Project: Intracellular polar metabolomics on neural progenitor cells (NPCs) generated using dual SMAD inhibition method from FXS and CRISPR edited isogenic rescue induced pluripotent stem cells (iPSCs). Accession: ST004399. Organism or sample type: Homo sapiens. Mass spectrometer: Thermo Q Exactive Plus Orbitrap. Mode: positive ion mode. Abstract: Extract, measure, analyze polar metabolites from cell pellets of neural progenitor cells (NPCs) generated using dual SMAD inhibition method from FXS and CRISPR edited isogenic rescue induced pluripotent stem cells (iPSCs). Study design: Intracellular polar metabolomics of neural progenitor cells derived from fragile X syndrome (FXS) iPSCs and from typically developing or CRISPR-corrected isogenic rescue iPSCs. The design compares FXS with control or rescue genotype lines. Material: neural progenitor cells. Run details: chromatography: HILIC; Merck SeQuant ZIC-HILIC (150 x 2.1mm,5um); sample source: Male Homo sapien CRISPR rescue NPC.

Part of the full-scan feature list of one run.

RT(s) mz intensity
7 123.055 6.5e6
10 95.061 9.1e5
19 90.092 1.0e6
24 126.055 2.9e6
24 90.092 1.1e6
30 125.071 2.7e6
30 95.061 8.8e5
32 105.103 2.6e6
37 126.055 3.4e6
42 123.055 6.7e6
47 95.061 9.4e5
53 131.162 1.2e6
54 130.159 1.3e7
57 126.055 3.0e6
66 126.055 3.7e6
66 90.092 1.2e6
67 95.061 9.8e5
70 144.982 7.0e5
73 110.060 7.6e5
79 126.055 3.0e6
79 90.092 2.7e6
79 72.081 6.9e5
82 125.071 2.7e6
90 105.102 2.9e6
90 74.097 2.5e6
90 73.077 1.1e6
90 95.061 9.1e5
90 72.081 7.3e5
100 144.982 7.3e5
100 138.102 7.1e5
100 112.087 7.1e5
102 237.196 1.0e6
104 122.081 8.9e6
106 339.289 3.1e6
106 363.289 6.9e5
107 814.558 1.1e6
107 840.573 9.6e5
107 577.519 7.4e5
109 504.323 1.6e6
109 627.534 1.6e6
109 788.544 1.5e6
109 812.543 1.3e6
109 790.559 1.1e6
109 762.527 1.1e6
109 625.518 8.5e5
109 904.589 7.6e5
110 663.453 3.5e6
110 766.537 2.1e6
110 430.380 1.9e6
110 936.652 1.8e6
110 768.552 1.5e6
110 914.639 1.5e6
110 680.479 1.5e6
110 892.626 1.4e6
110 958.666 1.2e6
110 750.541 1.1e6
110 848.600 1.0e6
110 826.588 8.9e5
110 980.678 8.1e5
110 724.527 7.7e5
110 490.425 7.4e5
110 429.372 7.2e5
110 752.558 7.1e5
110 716.521 6.8e5
112 808.584 5.4e6
112 744.553 1.4e6
112 870.613 1.2e6
112 838.629 1.1e6
112 836.615 1.1e6
113 810.599 6.4e6
113 782.568 5.3e6
113 812.614 3.6e6
113 834.600 8.6e5
114 760.584 3.8e7
114 758.568 3.0e7
114 786.599 2.4e7
114 784.584 1.0e7
114 756.553 4.5e6
114 84.509 1.8e6
114 184.073 1.5e6
114 84.285 1.5e6
114 338.341 1.2e6
114 87.400 1.1e6
114 780.553 1.0e6
114 84.620 8.1e5
116 732.553 2.5e7
116 730.537 7.0e6
116 706.537 3.0e6
116 704.522 2.4e6
116 449.312 1.4e6
116 81.394 1.2e6
116 746.604 1.2e6
117 393.285 3.4e6
117 376.259 2.1e6
117 444.331 1.2e6
117 356.279 1.0e6
119 400.305 1.0e6
119 415.211 7.2e5
120 387.180 2.0e7
120 404.206 6.3e6
120 105.070 3.3e6
120 432.238 3.1e6
120 267.122 1.7e6
120 121.065 1.3e6
120 119.049 1.1e6
120 243.183 1.0e6
123 288.253 1.8e6
123 283.117 1.0e6
123 532.340 8.8e5
123 316.212 6.9e5
123 255.159 6.8e5
124 703.574 5.7e6
124 267.180 4.8e6
124 530.323 9.9e5
124 328.232 7.2e5
124 520.508 7.0e5
126 240.180 7.7e7
126 284.206 5.6e7
126 223.154 2.1e7
126 103.076 7.1e6
126 531.324 4.3e6
126 147.101 3.0e6
126 553.337 2.6e6
126 502.292 2.5e6
127 467.301 1.8e6
127 575.351 1.4e6
127 412.745 1.1e6
127 511.327 7.5e5
129 443.272 1.1e7
129 465.285 9.9e6
129 487.298 9.0e6
129 509.311 5.7e6
129 868.510 4.6e6
129 912.536 3.1e6
129 423.274 2.5e6
129 401.261 2.4e6
129 445.288 2.1e6
129 956.562 1.6e6
129 522.355 1.1e6
129 872.540 1.1e6
129 489.314 1.0e6
129 82.105 9.2e5
129 77.213 8.5e5
129 74.767 8.3e5
129 86.941 7.4e5
130 421.259 7.5e6
130 780.457 5.8e6
130 824.483 5.2e6
130 399.246 4.1e6
130 615.713 3.0e6
130 630.388 2.7e6
130 696.434 2.2e6
130 377.232 1.3e6
130 390.732 1.2e6
130 379.248 1.1e6
130 434.759 9.4e5
130 72.321 8.5e5
130 507.644 8.5e5
130 659.738 8.4e5
131 716.434 3.7e7
131 738.447 3.3e7
131 760.460 2.7e7
131 804.486 1.3e7
131 673.411 1.1e7
131 826.499 1.0e7
131 542.336 9.3e6
131 557.011 8.8e6
131 527.660 7.5e6
131 586.362 7.4e6
131 512.985 6.3e6
131 848.512 5.5e6
131 736.431 5.5e6
131 601.037 5.3e6
131 870.524 4.3e6
131 692.405 3.8e6
131 892.538 2.1e6
131 79.603 1.8e6
131 652.410 1.8e6
131 914.550 1.6e6
131 82.049 1.6e6
131 645.063 1.5e6
131 543.339 1.4e6
131 84.495 1.3e6
131 79.659 1.3e6
131 496.339 1.1e6
131 536.660 9.7e5
131 608.385 9.4e5
131 84.551 8.8e5
131 936.563 7.5e5
131 707.920 7.4e5
131 86.997 7.3e5
133 672.408 3.9e7
133 694.421 3.9e7
133 782.473 1.9e7
133 651.398 9.4e6
133 571.686 7.7e6
133 648.379 2.3e6
133 74.712 2.0e6
133 77.158 2.0e6
133 77.213 1.3e6
